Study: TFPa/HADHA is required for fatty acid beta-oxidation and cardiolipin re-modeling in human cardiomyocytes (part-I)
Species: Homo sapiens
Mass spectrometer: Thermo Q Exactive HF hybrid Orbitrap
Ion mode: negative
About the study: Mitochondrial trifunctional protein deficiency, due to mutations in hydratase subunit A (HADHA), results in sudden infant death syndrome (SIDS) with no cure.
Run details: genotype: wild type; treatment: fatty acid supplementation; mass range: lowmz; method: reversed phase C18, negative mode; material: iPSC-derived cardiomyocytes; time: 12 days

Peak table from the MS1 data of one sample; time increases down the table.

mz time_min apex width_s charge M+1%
198.059 0.42 2.1e5 3 - -
173.117 0.42 2.1e5 4 - -
228.160 0.42 2.1e5 2 - -
131.045 0.42 1.8e5 4 - -
202.987 0.42 1.6e5 2 - -
485.002 0.42 1.4e5 3 - -
142.974 0.43 6.7e5 4 - -
306.981 0.43 4.1e5 2 - -
186.038 0.43 2.7e5 2 - -
122.035 0.43 3.3e5 11 - -
185.118 0.43 2.3e5 2 - -
189.066 0.43 2.2e5 3 - -
123.019 0.43 1.5e5 4 - -
261.979 0.43 1.3e5 3 - -
154.061 0.43 1.1e5 3 - -
115.920 0.44 1.0e6 3 - -
387.166 0.44 5.7e5 2 1 21
474.194 0.44 5.6e5 2 - -
101.933 0.44 4.9e5 3 - -
485.184 0.44 4.2e5 2 - -
323.131 0.44 3.9e5 2 - -
246.075 0.44 3.2e5 3 - -
395.151 0.44 3.1e5 2 - -
386.182 0.44 2.7e5 1 - -
136.051 0.44 2.1e5 4 - -
416.193 0.44 2.1e5 2 - -
181.009 0.44 1.7e5 2 - -
280.969 0.44 1.5e5 2 - -
110.035 0.44 1.4e5 5 - -
122.060 0.44 1.3e5 3 - -
174.055 0.45 1.0e6 3 - -
203.082 0.45 7.5e5 3 - -
259.098 0.45 5.8e5 3 - -
603.263 0.45 5.1e5 2 - -
163.060 0.45 5.1e5 3 - -
116.933 0.45 4.9e5 4 - -
233.002 0.45 4.3e5 3 - -
446.186 0.45 3.3e5 2 - -
337.203 0.45 3.0e5 4 - -
365.139 0.45 2.6e5 3 - -
